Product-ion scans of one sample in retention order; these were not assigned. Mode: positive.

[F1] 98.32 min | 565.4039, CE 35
very strong (above 70% of base peak):
271.0844
strong (30-70%):
433.2037 547.3710
weak (below 10%):
197.1375 251.2382 253.1179 277.2363 289.3384 299.3118 301.1708 303.3155 313.2264 319.3793 329.3877 343.3119 344.3702 359.3832 402.9864 407.4120 425.2786 429.3966 505.5657 507.4101 509.3735 522.3622 523.5298 537.2462 548.3748

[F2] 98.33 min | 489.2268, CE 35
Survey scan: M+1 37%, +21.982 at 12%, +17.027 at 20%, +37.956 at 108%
very strong (above 70% of base peak):
383.1707
strong (30-70%):
229.0049 293.0873 369.2198 401.0970 471.4279
medium (10-30%):
185.0827 203.0535 207.1468 209.1801 233.0831 247.0948 263.0533 264.3079 265.2140 470.3822
weak (below 10%):
143.1032 197.1930 295.2940 317.2131 341.3346 359.3276 397.3840 429.3040 430.3941 431.2982 453.2823 461.3932

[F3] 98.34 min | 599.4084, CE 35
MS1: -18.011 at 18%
very strong (above 70% of base peak):
581.4581
strong (30-70%):
507.4020
medium (10-30%):
221.1980 377.2861 391.3363 563.6765 580.4579
weak (below 10%):
209.1864 211.1568 233.1468 275.2578 285.2662 299.2409 301.2892 311.2505 341.2885 373.2941 419.2990 429.4745 441.4172 515.4112 525.2580 539.5121 541.4872 543.6805 553.4955 571.3661 582.5388

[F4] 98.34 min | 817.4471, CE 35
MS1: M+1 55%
very strong (above 70% of base peak):
539.4102 731.2553 798.5995 799.6600
strong (30-70%):
287.0362
medium (10-30%):
327.2583 504.9896 506.3801 519.5057 520.3688 538.4024 549.4891 617.4891 624.6260 635.1923 653.5453 657.6512 672.6934 682.2737 683.9377 717.7115 720.5533 729.5956 743.3281 758.7993 771.8569 780.9562 785.4844

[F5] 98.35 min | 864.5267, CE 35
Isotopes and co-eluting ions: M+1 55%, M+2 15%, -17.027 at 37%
very strong (above 70% of base peak):
847.1658
strong (30-70%):
683.2990 829.0536 845.8950
medium (10-30%):
313.1898 519.4706 599.2285 614.3487 639.4385 650.1106 676.7135 681.2089 693.6085 698.1789 712.6912 729.6786 743.3382 750.6015 759.7698 763.2972 789.3721 790.0157 805.9673 806.8137 817.7593 819.9313 820.8297
weak (below 10%):
827.4047

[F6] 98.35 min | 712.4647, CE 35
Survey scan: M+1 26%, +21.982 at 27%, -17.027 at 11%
very strong (above 70% of base peak):
693.6922 694.7778
strong (30-70%):
527.2289 676.5115
medium (10-30%):
254.9862 315.2942 317.1742 405.2653 437.6906 459.6647 469.4927 471.4933 493.4075 494.8342 534.7182 559.9108 577.1995 609.6423 614.7548 622.3078 624.5792 628.2968 638.3680 652.3799 654.4774 669.1896 675.6851 695.7637

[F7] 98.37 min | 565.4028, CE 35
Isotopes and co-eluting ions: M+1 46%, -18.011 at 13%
very strong (above 70% of base peak):
271.1797
strong (30-70%):
433.1804 547.5078
weak (below 10%):
197.1638 253.1511 261.2208 277.2065 281.3168 309.2485 313.3279 343.3331 344.3376 359.1230 373.3007 383.2903 399.2821 403.2944 425.3090 465.4398 477.4956 491.4784 505.4244 507.4302 509.4344 519.4171 529.3377 532.8142 546.7313

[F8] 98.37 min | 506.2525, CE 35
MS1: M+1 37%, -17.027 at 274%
very strong (above 70% of base peak):
487.4433
strong (30-70%):
488.3965
medium (10-30%):
277.2347 339.1058 444.4530 445.6961 447.4404 448.2963
weak (below 10%):
221.2725 259.2077 269.3257 310.3399 312.7495 355.1580 376.1410 377.3055 403.3115 405.4307 418.2660 421.3996 435.4697 439.5327 454.3942 459.7529 463.9594 469.4895 478.5212 489.1433

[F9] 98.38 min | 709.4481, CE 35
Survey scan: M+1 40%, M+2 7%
very strong (above 70% of base peak):
664.4042
strong (30-70%):
691.5919 692.6149
medium (10-30%):
379.3625 381.2131 443.2172 500.5923 509.4183 524.9936 537.4308 539.4378 581.6552 607.5912 663.2382 678.4803
weak (below 10%):
331.2921 369.1315 384.2904 400.2855 418.1483 521.6540 526.3487 535.3367 613.6091 614.7857 620.5762 667.0049 673.3426

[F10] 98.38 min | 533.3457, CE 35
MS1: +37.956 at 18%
very strong (above 70% of base peak):
515.4333
strong (30-70%):
514.6058
medium (10-30%):
255.0425 271.0956 367.3542 399.0608 441.4176 445.2972 448.9074 449.5509 459.4455 471.5667 473.4842 475.4499 487.4515 489.5554
weak (below 10%):
253.3011 303.3328 308.9169 349.8184 353.2684 382.3192 385.3442 401.4461 403.2913 419.3182 497.3882 516.3140

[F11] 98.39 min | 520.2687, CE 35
very strong (above 70% of base peak):
489.1086
medium (10-30%):
369.2461 501.4567 502.4246
weak (below 10%):
194.9145 209.1498 271.1451 272.1424 277.0598 284.2775 290.1830 291.1389 292.7939 333.1022 350.3361 371.3269 375.3449 383.3060 431.3186 433.2958 458.4842 459.3807 460.4374 461.5017 462.5018 474.9249 483.4175 491.5117

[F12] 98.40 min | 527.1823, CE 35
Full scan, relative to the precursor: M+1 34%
very strong (above 70% of base peak):
509.4052 510.4213
strong (30-70%):
327.2336 328.2452
medium (10-30%):
223.2109 264.1373 274.1121 308.9963 319.1706 323.2667 337.3127 361.3364 377.3542 389.2689 393.2450 398.4665 403.4016 408.6964 415.3066 435.4134 443.4861 453.4960 467.3582 495.2851 496.4295
weak (below 10%):
292.9687 425.2252 482.4349

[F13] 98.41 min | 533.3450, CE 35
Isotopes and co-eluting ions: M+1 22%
very strong (above 70% of base peak):
515.4406
strong (30-70%):
399.3351 459.3724 475.4462 487.5391 514.7024
medium (10-30%):
231.0317 271.0168 285.1194 295.3076 305.1102 317.3178 329.3911 331.1748 343.3387 361.0606 367.3813 433.2279 461.5394 463.2998 473.3970 474.3526 488.4152 489.4030 497.2914 505.4333 516.4382
weak (below 10%):
389.1434

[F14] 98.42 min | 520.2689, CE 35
very strong (above 70% of base peak):
489.1733
medium (10-30%):
369.1395 488.5118 501.4343 502.4544
weak (below 10%):
215.0582 227.0409 249.0447 264.2330 265.0340 293.1132 319.3510 371.1911 375.2332 381.4472 383.2421 432.4513 448.4598 460.3648 461.4916 462.5118 464.4659 475.3782 476.0981 477.5629 484.5100 490.9709 503.5271

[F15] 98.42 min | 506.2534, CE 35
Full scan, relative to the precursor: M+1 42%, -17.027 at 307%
very strong (above 70% of base peak):
487.4014
strong (30-70%):
488.3748
medium (10-30%):
253.2828 277.2434 392.3467 431.5280 447.4346
weak (below 10%):
175.1974 221.1396 231.1913 255.1125 283.2778 307.0859 355.2100 376.7701 389.3333 405.7753 419.1678 429.4753 444.3114 446.3555 449.5189 461.4665 469.7624 470.4907 474.3499 475.3997 478.4532

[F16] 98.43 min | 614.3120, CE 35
very strong (above 70% of base peak):
595.4952
strong (30-70%):
596.5805
medium (10-30%):
357.1544 359.1145 415.3305 433.3029 526.6074 567.6141 577.5510 581.3243 597.3903
weak (below 10%):
221.0651 237.1731 335.2725 355.1179 423.2949 441.3392 445.3345 459.3773 462.3928 521.4676 553.4097 554.4503 555.5016 568.5583 570.5659 582.3850 584.2382

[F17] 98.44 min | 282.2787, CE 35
very strong (above 70% of base peak):
247.2011 265.1994
weak (below 10%):
95.0301 97.0852 109.1046 111.0998 114.0836 121.0944 123.0438 128.1573 135.1149 137.1115 142.1363 149.1887 153.0630 156.1650 163.1393 165.1194 170.1201 177.1673 184.1504 191.1447 198.0898 212.1674 226.2260 240.1644 266.0806 267.0311

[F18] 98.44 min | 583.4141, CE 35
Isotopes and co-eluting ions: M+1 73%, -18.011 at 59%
very strong (above 70% of base peak):
491.4218 565.4775
strong (30-70%):
492.5524 566.5211
medium (10-30%):
221.1406 335.6992 361.3638 377.3885 385.4488 395.3564 417.4609 547.7566
weak (below 10%):
234.9913 259.2469 263.1307 273.2135 283.0741 347.4073 357.2613 359.4057 400.6601 411.9628 427.4216 443.4756 472.8889 527.6333 540.5955 567.3930

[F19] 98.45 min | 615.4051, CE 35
very strong (above 70% of base peak):
598.4835 599.4729
medium (10-30%):
221.0913 377.0193 378.3426 513.7839 515.4805 524.7516 525.5278 527.4483 558.5386 559.4919 573.5085 580.4915 581.4490 585.4226
weak (below 10%):
203.1316 295.1809 353.1541 360.3624 387.4258 390.7508 391.7427 427.3883 431.4036 555.2611 557.3486 588.5650

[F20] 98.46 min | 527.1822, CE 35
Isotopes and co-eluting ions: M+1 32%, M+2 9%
very strong (above 70% of base peak):
509.3471 510.3401
strong (30-70%):
328.2651
medium (10-30%):
191.0222 283.2184 313.2858 323.2932 327.2141 339.2634 353.1421 361.7579 376.2703 377.1234 381.3250 393.2188 403.3689 415.3668 425.2394 435.3950 438.9901 467.5218 469.2783 478.3241 483.3159 491.7033 496.2012 512.4780 519.5417

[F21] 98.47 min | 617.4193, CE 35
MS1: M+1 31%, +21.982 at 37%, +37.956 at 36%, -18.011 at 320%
very strong (above 70% of base peak):
598.5098 599.4923
medium (10-30%):
221.1833 287.3023 524.3918 525.5370 581.4150
weak (below 10%):
253.2168 262.7591 276.9164 286.2065 313.1555 317.2471 323.0255 327.2593 365.3611 378.3896 389.4790 417.4603 427.3151 445.3487 515.8575 557.2398 558.4195 559.3814 569.7601 572.6713 580.4329

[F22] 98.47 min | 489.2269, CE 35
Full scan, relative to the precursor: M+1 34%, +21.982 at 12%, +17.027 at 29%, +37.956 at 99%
very strong (above 70% of base peak):
293.0930 383.1510 471.4327 472.4563
strong (30-70%):
229.0435 247.0992 369.1439 384.1865
medium (10-30%):
157.1703 186.1202 195.0195 196.9985 203.0085 207.1331 209.1649 230.1152 263.0297 265.1519 294.1581 317.1224 370.2551 401.2477 402.1408 429.2695 431.4174 453.2946
weak (below 10%):
210.1014 225.0645

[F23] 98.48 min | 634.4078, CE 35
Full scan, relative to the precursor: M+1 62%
very strong (above 70% of base peak):
493.4330 616.5165
strong (30-70%):
617.4971
medium (10-30%):
494.5125
weak (below 10%):
313.3515 360.1927 378.2643 396.3194 501.5864 536.6677 537.6932 560.1422 574.8731 590.6987 591.4296 599.5952

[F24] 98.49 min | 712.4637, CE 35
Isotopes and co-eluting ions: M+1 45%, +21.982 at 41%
very strong (above 70% of base peak):
693.5887 694.5040
strong (30-70%):
623.4882 655.8091 666.5430
medium (10-30%):
311.7985 322.2498 429.2969 462.8690 493.4673 509.7435 525.5855 527.4046 540.3654 541.3319 577.6436 585.4391 599.4953 606.3130 609.6479 635.6241 651.6874 654.6536 668.5264 669.9603 675.6758 680.2238 684.5684

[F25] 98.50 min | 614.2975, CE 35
very strong (above 70% of base peak):
595.4333
strong (30-70%):
596.3383 597.3683
medium (10-30%):
309.1818 353.3651 355.0077 356.0056 357.2162 358.1312 433.2875 451.6587 525.5969 553.4199 555.4020 564.4730 567.6031 577.5673 581.5549
weak (below 10%):
215.1628 277.2329 341.3163 359.1843 370.9943 479.4349 522.3259 526.4510 528.5692 539.1110

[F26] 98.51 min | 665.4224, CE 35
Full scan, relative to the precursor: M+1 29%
very strong (above 70% of base peak):
608.3605
strong (30-70%):
552.3144 646.7692 647.7377
medium (10-30%):
469.1431 551.3597 591.3359 605.1904 606.5388 607.4366 609.3994
weak (below 10%):
311.3305 335.3387 355.2690 435.4050 459.5020 472.4814 496.4540 505.4498 517.2389 521.4086 555.4229 573.8178 577.5819 587.4977 628.8184 631.4908 633.5212

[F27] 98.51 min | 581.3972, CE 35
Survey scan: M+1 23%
very strong (above 70% of base peak):
563.5840
strong (30-70%):
562.5544
medium (10-30%):
221.1616 275.2971 285.2882 373.2877 413.3709 489.5563 521.4500 523.2115 539.4948 545.4256 553.3870
weak (below 10%):
257.1803 263.3093 273.2466 299.0620 349.3576 357.2380 429.2919 449.0763 451.0948 465.2592 481.3242 488.8438 507.3841 535.5098 537.3244

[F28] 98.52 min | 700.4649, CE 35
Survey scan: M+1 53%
very strong (above 70% of base peak):
681.5532
strong (30-70%):
682.3624
medium (10-30%):
221.2315 233.1925 317.3741 372.9611 389.2875 411.3111 425.1177 465.4851 471.7578 477.4637 488.9981 516.0980 525.5271 532.4284 547.6435 565.6397 590.3903 626.8123 637.7700 642.5384 643.4859 653.7485 656.1262 658.7479 668.1953 683.8579

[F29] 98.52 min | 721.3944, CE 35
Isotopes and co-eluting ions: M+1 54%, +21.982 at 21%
very strong (above 70% of base peak):
702.8931
medium (10-30%):
307.6957 491.4832 509.3026 519.3837 521.4249 532.3365 553.5062 557.7232 586.4528 647.0143 653.1498 660.8365 661.6607 663.5728 671.4832 677.3800 684.8604 685.4625 693.6641 703.5955
weak (below 10%):
401.3970 469.4705 492.6505 559.4051 569.4312 633.5657 659.6954

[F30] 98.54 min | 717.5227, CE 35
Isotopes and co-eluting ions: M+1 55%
very strong (above 70% of base peak):
439.2302 440.3042 519.4260 520.5064
strong (30-70%):
583.4541 699.6033
medium (10-30%):
421.3834 425.3541 490.9396 555.0837 700.5432
weak (below 10%):
220.9592 251.1073 289.2935 355.3981 422.3897 509.4533 514.4383 518.7845 535.7110 536.5322 557.6940 564.7050 565.7546 574.2228 584.5447 682.5459 701.6799

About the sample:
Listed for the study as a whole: Petroselinum crispum, blank sample
Instrument: LTQ-FT (Thermo Fisher Scientific)
Sample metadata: cultivar: Paramount; treatment: cultivation shelf grown; organism: Petroselinum crispum
Title: LC-MS analysis of parsley
Accession: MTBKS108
